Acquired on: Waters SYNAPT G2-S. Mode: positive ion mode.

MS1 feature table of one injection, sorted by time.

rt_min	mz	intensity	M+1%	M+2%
6.42	373.122	6.5e2	-	-
6.42	394.242	6.3e2	-	-
6.42	263.052	5.4e2	-	-
6.42	296.128	4.8e2	-	-
6.42	139.074	4.6e2	-	-
6.44	291.064	8.5e2	-	-
6.44	309.040	7.1e2	-	-
6.44	251.037	6.7e2	-	-
6.44	232.094	6.5e2	-	-
6.44	489.199	5.5e2	-	-
6.44	225.092	5.4e2	-	-
6.44	181.084	4.9e2	-	-
6.44	422.465	4.9e2	-	-
6.44	230.137	4.0e2	-	-
6.44	376.136	4.0e2	-	-
6.46	556.433	1.1e3	-	-
6.46	331.096	8.7e2	-	-
6.46	388.115	7.4e2	-	-
6.46	366.153	7.4e2	-	-
6.46	209.087	5.4e2	-	-
6.46	292.116	5.1e2	-	-
6.46	215.070	4.6e2	-	-
6.46	153.052	4.2e2	-	-
6.48	372.103	7.5e2	-	-
6.48	351.152	6.6e2	-	-
6.48	394.245	5.8e2	-	-
6.48	189.055	5.2e2	-	-
6.48	100.074	4.4e2	-	-
6.50	501.191	6.2e2	-	-
6.50	306.302	5.6e2	-	-
6.50	413.122	5.0e2	-	-
6.50	196.076	4.9e2	-	-
6.50	307.038	4.4e2	-	-
6.52	413.117	5.4e2	-	-
6.52	584.464	4.0e2	-	-
6.54	371.106	6.1e2	-	-
6.54	339.160	5.5e2	-	-
6.54	416.141	5.2e2	-	-
6.55	230.045	5.0e2	-	-
6.57	801.228	4.3e2	-	-
6.57	413.259	4.2e2	-	-
6.59	190.105	5.1e2	-	-
6.59	781.138	5.0e2	-	-
6.59	285.214	4.2e2	-	-
6.59	431.154	4.2e2	-	-
6.60	377.089	8.2e2	-	-
6.60	799.236	7.6e2	-	-
6.60	225.141	6.9e2	-	-
6.60	307.055	5.6e2	-	-
6.60	365.151	5.5e2	-	-
6.60	225.091	5.3e2	-	-
6.60	348.179	4.6e2	-	-
6.60	440.171	4.0e2	-	-
6.62	126.076	5.2e2	-	-
6.62	327.082	5.1e2	-	-
6.62	474.131	4.2e2	-	-
6.62	476.297	4.2e2	-	-
6.64	223.103	4.6e2	-	-
6.64	151.111	4.5e2	-	-
6.67	388.079	5.6e2	-	-
6.67	520.324	4.3e2	-	-
6.69	353.133	6.8e2	-	-
6.69	423.157	5.1e2	-	-
6.69	418.221	4.7e2	-	-
6.69	267.118	4.7e2	-	-
6.71	453.200	5.7e2	-	-
6.71	307.041	5.3e2	-	-
6.71	702.526	4.7e2	-	-
6.71	388.120	4.6e2	-	-
6.71	424.194	4.6e2	-	-
6.71	436.234	4.3e2	-	-
6.71	305.101	4.2e2	-	-
6.72	417.108	5.3e2	-	-
6.72	598.310	5.2e2	-	-
6.75	394.239	8.0e2	-	-
6.75	501.189	6.2e2	-	-
6.75	366.404	4.7e2	-	-
6.75	391.147	4.1e2	-	-
6.77	361.124	6.5e2	-	-
6.77	276.092	5.6e2	-	-
6.77	193.049	5.2e2	-	-
6.77	332.050	4.1e2	-	-
6.77	739.614	4.0e2	-	-
6.79	536.157	8.4e2	-	-
6.79	416.153	6.5e2	-	-
6.79	319.057	4.2e2	-	-
6.79	251.096	4.1e2	-	-
6.80	263.095	5.6e2	-	-
6.80	189.055	5.0e2	-	-
6.82	372.105	6.3e2	-	-
6.82	371.106	4.7e2	-	-
6.82	181.083	4.5e2	-	-
6.82	620.289	4.4e2	-	-
6.82	365.135	4.3e2	-	-
6.82	360.214	4.3e2	-	-
6.82	325.146	4.3e2	-	-
6.82	289.116	4.1e2	-	-
6.84	424.356	4.5e2	-	-
6.84	340.153	4.4e2	-	-
6.86	118.063	5.9e2	-	-
6.86	339.224	5.1e2	-	-
6.86	203.033	4.6e2	-	-
6.86	133.084	4.5e2	-	-
6.86	464.222	4.5e2	-	-
6.86	363.367	4.1e2	-	-
6.87	245.042	7.0e2	-	-
6.87	339.121	6.3e2	-	-
6.87	242.117	4.3e2	-	-
6.87	402.131	4.2e2	-	-
6.89	162.089	5.6e2	-	-
6.89	233.060	5.1e2	-	-
6.89	151.112	4.4e2	-	-
6.91	532.233	4.4e2	-	-
6.92	429.086	5.9e2	-	-
6.92	339.159	4.7e2	-	-
6.94	415.030	5.3e2	-	-
6.94	280.093	4.3e2	-	-
6.94	200.089	4.2e2	-	-
6.94	373.104	4.0e2	-	-
6.96	371.112	8.5e2	-	-
6.96	488.502	4.5e2	-	-
6.98	362.121	5.5e2	-	-
6.98	360.142	5.1e2	-	-
6.98	306.302	5.1e2	-	-
6.99	366.150	4.7e2	-	-
7.02	296.128	6.5e2	-	-
7.02	349.323	5.6e2	-	-
7.02	305.152	4.7e2	-	-
7.02	317.039	4.7e2	-	-
7.02	186.070	4.1e2	-	-
7.04	613.174	7.2e2	-	-
7.04	389.391	6.1e2	-	-
7.04	306.053	5.5e2	-	-
7.04	537.157	5.1e2	-	-
7.04	247.059	5.0e2	-	-
7.04	283.169	4.9e2	-	-
7.06	416.152	8.6e2	-	-
7.06	371.106	7.2e2	-	-
7.06	376.352	7.1e2	-	-
7.06	433.175	5.3e2	-	-
7.06	372.102	4.9e2	-	-
7.06	507.210	4.5e2	-	-
7.06	493.225	4.2e2	-	-
7.07	471.112	8.9e2	-	-
7.07	416.128	6.4e2	-	-
7.07	418.218	5.9e2	-	-
7.07	401.097	5.8e2	-	-
7.07	425.203	5.4e2	-	-
7.07	362.079	5.3e2	-	-
7.07	577.361	5.3e2	-	-
7.07	184.095	5.1e2	-	-
7.07	314.100	5.0e2	-	-
7.07	801.234	4.9e2	-	-
7.07	292.115	4.8e2	-	-
7.07	342.166	4.8e2	-	-
7.07	702.524	4.6e2	-	-
7.07	670.261	4.1e2	-	-
7.09	302.041	6.8e2	-	-
7.09	200.089	5.3e2	-	-
7.09	221.086	4.9e2	-	-
7.09	190.141	4.8e2	-	-
7.09	133.022	4.2e2	-	-
7.09	209.087	4.2e2	-	-
7.11	395.189	6.4e2	-	-
7.11	172.093	6.2e2	-	-
7.11	572.224	5.1e2	-	-
7.11	308.107	4.4e2	-	-
7.12	150.025	8.2e2	-	-
7.12	361.084	7.7e2	-	-
7.12	374.119	6.1e2	-	-
7.12	139.073	4.8e2	-	-
7.12	453.202	4.7e2	-	-
7.14	580.288	7.7e2	-	-
7.14	429.089	6.2e2	-	-
7.14	778.643	5.2e2	-	-
7.14	388.113	5.2e2	-	-
7.14	669.347	5.2e2	-	-
7.14	475.129	5.0e2	-	-
7.14	198.109	4.8e2	-	-
7.14	732.535	4.5e2	-	-
7.14	304.117	4.3e2	-	-
7.16	387.081	5.9e2	-	-
7.16	348.063	5.3e2	-	-
7.16	240.228	4.5e2	-	-
7.16	378.092	4.3e2	-	-
7.16	381.164	4.3e2	-	-
7.18	688.188	9.4e2	-	-
7.18	343.127	6.7e2	-	-
7.18	658.500	6.4e2	-	-
7.18	360.149	5.4e2	-	-
7.18	448.126	5.1e2	-	-
7.18	345.071	4.3e2	-	-
7.19	231.027	9.9e2	-	-
7.19	488.138	8.7e2	-	-
7.19	559.233	8.5e2	-	-
7.19	289.118	8.2e2	-	-
7.19	277.099	7.2e2	-	-
7.19	349.133	7.2e2	-	-
7.19	340.154	5.6e2	-	-
7.19	340.119	5.4e2	-	-
